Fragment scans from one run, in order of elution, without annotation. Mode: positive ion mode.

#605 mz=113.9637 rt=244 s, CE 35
72.0569(33) / 72.9695(100) / 73.9427(11) / 83.9521(8) / 85.0352(18) / 86.0198(29) / 87.0412(8) / 103.0870(5) / 104.9979(41)

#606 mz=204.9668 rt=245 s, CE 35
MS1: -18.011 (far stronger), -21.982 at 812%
114.9900(5) / 132.9433(20) / 149.1648(7) / 159.0114(100) / 161.0028(11) / 164.0865(7) / 176.9531(29) / 187.0552(8) / 190.0730(17)

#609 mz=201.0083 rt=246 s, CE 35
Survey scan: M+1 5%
155.0179(60) / 159.1255(16) / 160.0375(100) / 177.9362(4) / 183.0098(14) / 185.8188(11)

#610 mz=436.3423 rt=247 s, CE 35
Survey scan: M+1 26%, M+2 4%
390.2954(13) / 391.0578(100)

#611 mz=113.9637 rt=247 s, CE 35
57.0099(5) / 72.0538(15) / 72.9254(100) / 74.0621(12) / 79.0449(6) / 82.9785(4) / 83.9310(20) / 87.0566(8) / 92.9194(45) / 96.1088(34) / 96.9533(5) / 101.8530(19)

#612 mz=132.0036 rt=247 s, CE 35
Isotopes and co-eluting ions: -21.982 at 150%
88.0522(100) / 103.9827(32) / 111.0061(6) / 114.0349(12)

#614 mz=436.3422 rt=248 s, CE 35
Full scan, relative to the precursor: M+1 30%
390.9923(100) / 392.0465(8)

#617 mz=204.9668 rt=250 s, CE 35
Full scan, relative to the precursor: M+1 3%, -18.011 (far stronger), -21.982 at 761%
87.0829(4) / 133.0252(22) / 149.0221(12) / 158.9965(100) / 160.9885(11) / 164.0148(8) / 177.0079(34) / 187.0833(12) / 190.0010(21)

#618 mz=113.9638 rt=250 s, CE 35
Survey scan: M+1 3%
54.9779(9) / 67.0522(6) / 69.0009(4) / 72.0680(13) / 73.0400(100) / 73.9911(4) / 86.1185(9) / 90.8910(9) / 96.0374(28) / 103.0129(4) / 105.0536(10)

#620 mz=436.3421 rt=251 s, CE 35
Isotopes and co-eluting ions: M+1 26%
390.9678(100) / 392.1475(7)

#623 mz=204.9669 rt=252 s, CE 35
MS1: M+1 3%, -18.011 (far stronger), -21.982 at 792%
114.9785(9) / 133.0053(22) / 149.1380(12) / 158.9498(100) / 160.9126(10) / 163.0877(4) / 164.0320(8) / 176.9581(32) / 186.9971(11) / 190.0635(24)

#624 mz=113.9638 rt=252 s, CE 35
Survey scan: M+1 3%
55.0429(5) / 69.9335(15) / 72.0456(34) / 73.0329(100) / 79.1145(5) / 83.8837(11) / 85.0473(11) / 86.0882(22) / 96.0294(36)

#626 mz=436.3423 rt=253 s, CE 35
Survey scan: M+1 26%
390.3651(13) / 391.0226(100) / 392.0715(9)

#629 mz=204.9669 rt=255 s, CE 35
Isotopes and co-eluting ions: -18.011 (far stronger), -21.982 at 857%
115.0534(5) / 133.0691(24) / 149.1651(7) / 159.0075(100) / 161.0704(11) / 163.0683(5) / 164.0878(5) / 176.9350(35) / 187.0051(11) / 189.9142(19)

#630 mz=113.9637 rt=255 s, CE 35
55.9509(5) / 72.9826(100) / 73.9066(12) / 86.0167(18) / 87.0309(8) / 96.0821(16) / 96.9988(41)

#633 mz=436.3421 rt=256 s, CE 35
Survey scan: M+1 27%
390.4529(21) / 391.1305(100)

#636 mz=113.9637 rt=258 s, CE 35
70.0037(13) / 72.8914(100) / 83.9534(14) / 97.0534(8) / 98.9970(5) / 104.9406(11)

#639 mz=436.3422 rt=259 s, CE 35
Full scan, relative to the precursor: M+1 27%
391.2236(100)

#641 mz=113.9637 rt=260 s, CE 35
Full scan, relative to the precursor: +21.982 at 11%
52.0569(10) / 68.0227(14) / 72.0554(36) / 72.9977(100) / 86.0618(17) / 87.0823(6) / 97.0387(14) / 102.1331(59) / 105.1106(29) / 109.0853(10)

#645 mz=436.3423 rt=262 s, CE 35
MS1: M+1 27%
390.4292(23) / 391.1394(100)

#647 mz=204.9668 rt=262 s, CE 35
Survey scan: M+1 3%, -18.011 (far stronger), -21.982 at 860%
86.9929(5) / 114.9566(7) / 132.9912(24) / 148.9825(13) / 159.0212(100) / 160.9837(10) / 163.0303(7) / 164.0042(9) / 176.9356(39) / 187.0795(18) / 190.0149(35)

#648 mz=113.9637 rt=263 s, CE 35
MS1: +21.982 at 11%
69.9932(18) / 72.9976(100) / 87.0171(4) / 96.1003(21) / 96.9643(11)

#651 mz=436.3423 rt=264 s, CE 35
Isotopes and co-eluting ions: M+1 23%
390.3152(10) / 390.9712(100)

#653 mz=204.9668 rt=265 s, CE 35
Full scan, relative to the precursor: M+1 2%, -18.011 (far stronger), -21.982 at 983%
115.0282(5) / 133.0012(20) / 149.0843(14) / 159.0103(100) / 161.0368(12) / 164.0762(7) / 177.0081(34) / 187.0327(14) / 189.9381(24)

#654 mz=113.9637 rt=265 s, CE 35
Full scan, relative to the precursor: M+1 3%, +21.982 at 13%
70.0303(6) / 72.0725(28) / 72.9653(100) / 74.0299(7) / 78.8993(13) / 82.0911(20) / 96.0185(27) / 97.1019(23) / 103.1134(4) / 104.9571(8)

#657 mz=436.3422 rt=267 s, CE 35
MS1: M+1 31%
390.4451(18) / 391.1157(100)

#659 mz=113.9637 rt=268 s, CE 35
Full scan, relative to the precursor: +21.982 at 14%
54.9991(6) / 56.0255(31) / 56.9596(13) / 66.9944(5) / 70.0044(36) / 84.0238(68) / 84.9847(7) / 86.0982(79) / 87.0332(30) / 90.9383(7) / 96.0822(100) / 97.0595(68) / 98.0513(16) / 103.0775(28) / 104.0988(4) / 104.9666(22) / 112.0374(7)

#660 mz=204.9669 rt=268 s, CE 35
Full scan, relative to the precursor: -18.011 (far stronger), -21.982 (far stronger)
87.0174(4) / 115.0258(6) / 133.0480(16) / 149.1121(12) / 159.0190(100) / 161.0404(8) / 163.0228(6) / 164.0061(9) / 177.0349(31) / 187.0265(14) / 190.0402(25)

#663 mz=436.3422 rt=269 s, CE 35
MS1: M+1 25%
390.3698(14) / 391.1222(100)

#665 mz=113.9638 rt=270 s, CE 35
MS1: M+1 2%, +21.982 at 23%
72.1046(25) / 73.0015(100) / 78.9809(4) / 83.8819(8) / 85.9723(14) / 96.1104(42) / 97.1348(8)

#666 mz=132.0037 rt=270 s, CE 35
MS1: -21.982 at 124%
88.0026(100) / 103.9959(37) / 111.0987(7) / 113.9496(18)

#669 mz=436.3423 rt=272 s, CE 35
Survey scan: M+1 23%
390.9731(100)

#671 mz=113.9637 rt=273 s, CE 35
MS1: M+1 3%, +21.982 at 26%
70.0404(11) / 72.9281(100) / 83.9263(18) / 86.0490(21) / 87.0560(12) / 92.8951(34) / 95.9281(13) / 97.1033(20) / 103.0583(15) / 104.9602(14)

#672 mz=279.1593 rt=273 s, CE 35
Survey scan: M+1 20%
149.0484(24) / 167.0556(9) / 201.0840(11) / 204.8478(100) / 233.0862(4) / 238.0383(9) / 261.0244(11)

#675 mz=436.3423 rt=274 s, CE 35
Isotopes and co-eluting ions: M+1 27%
390.9609(100)

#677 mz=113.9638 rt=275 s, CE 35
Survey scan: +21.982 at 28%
57.0273(4) / 68.0702(13) / 69.9770(38) / 71.0623(7) / 72.0944(50) / 72.9384(87) / 84.0629(23) / 86.0841(54) / 92.9546(100) / 96.1246(38) / 99.0228(7) / 103.0273(11) / 105.0547(27)

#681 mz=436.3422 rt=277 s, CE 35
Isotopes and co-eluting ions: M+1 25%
390.9199(100)

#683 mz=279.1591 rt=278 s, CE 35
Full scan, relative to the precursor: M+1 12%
149.0587(22) / 167.1438(9) / 201.0770(9) / 204.8833(100) / 233.0472(5) / 238.0400(6) / 260.8860(11) / 270.1931(4)

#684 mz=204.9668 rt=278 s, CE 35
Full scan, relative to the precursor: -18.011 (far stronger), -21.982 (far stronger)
114.9566(6) / 133.0043(27) / 149.0093(14) / 158.9657(100) / 160.9232(18) / 162.9747(10) / 164.0223(15) / 174.8205(5) / 176.8993(32) / 187.0073(26) / 190.0013(47)

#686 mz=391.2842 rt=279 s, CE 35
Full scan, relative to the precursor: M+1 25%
149.0371(100) / 150.0331(5) / 166.9690(17) / 278.9478(34)

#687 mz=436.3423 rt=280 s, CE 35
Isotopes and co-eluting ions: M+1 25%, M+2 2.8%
390.4406(21) / 391.0676(100)

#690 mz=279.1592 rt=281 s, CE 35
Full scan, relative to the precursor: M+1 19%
149.1273(34) / 167.0975(12) / 201.1528(12) / 204.9744(100) / 233.1107(7) / 237.2117(6) / 238.0054(16) / 255.9437(4) / 261.0511(25)

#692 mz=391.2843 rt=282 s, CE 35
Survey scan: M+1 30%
149.0315(100) / 150.1037(5) / 166.9805(24) / 260.1692(12) / 260.7747(8) / 278.9642(33)

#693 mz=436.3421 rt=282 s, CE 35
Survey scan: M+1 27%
390.4325(25) / 391.0520(100)

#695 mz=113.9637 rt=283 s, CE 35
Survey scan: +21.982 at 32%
71.0485(19) / 83.9329(35) / 87.1198(27) / 92.9863(100) / 96.1104(33) / 96.9828(12) / 99.0503(14) / 105.0297(23)

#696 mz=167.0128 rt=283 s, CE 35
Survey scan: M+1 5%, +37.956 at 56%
125.9418(100) / 149.0306(16)

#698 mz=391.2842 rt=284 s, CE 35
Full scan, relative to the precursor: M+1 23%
149.0199(100) / 150.1228(4) / 167.0096(26) / 279.0063(26)

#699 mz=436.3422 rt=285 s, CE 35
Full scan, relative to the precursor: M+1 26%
390.9649(100)

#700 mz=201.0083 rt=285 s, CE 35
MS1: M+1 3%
155.0834(66) / 159.1387(15) / 160.0240(100) / 182.9567(25) / 185.8564(12)

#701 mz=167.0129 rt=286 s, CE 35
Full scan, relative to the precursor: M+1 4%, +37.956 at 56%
124.9927(5) / 125.9455(100) / 146.1884(8) / 149.0208(15)

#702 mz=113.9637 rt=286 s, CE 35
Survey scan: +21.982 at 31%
56.0276(6) / 57.0109(6) / 70.0440(8) / 70.9917(11) / 73.1066(100) / 83.9035(11) / 84.9616(7) / 86.0622(16) / 95.9848(30) / 97.0315(25) / 104.8674(13)

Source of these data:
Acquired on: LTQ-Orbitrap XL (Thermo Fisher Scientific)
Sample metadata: blank or medium control
Title: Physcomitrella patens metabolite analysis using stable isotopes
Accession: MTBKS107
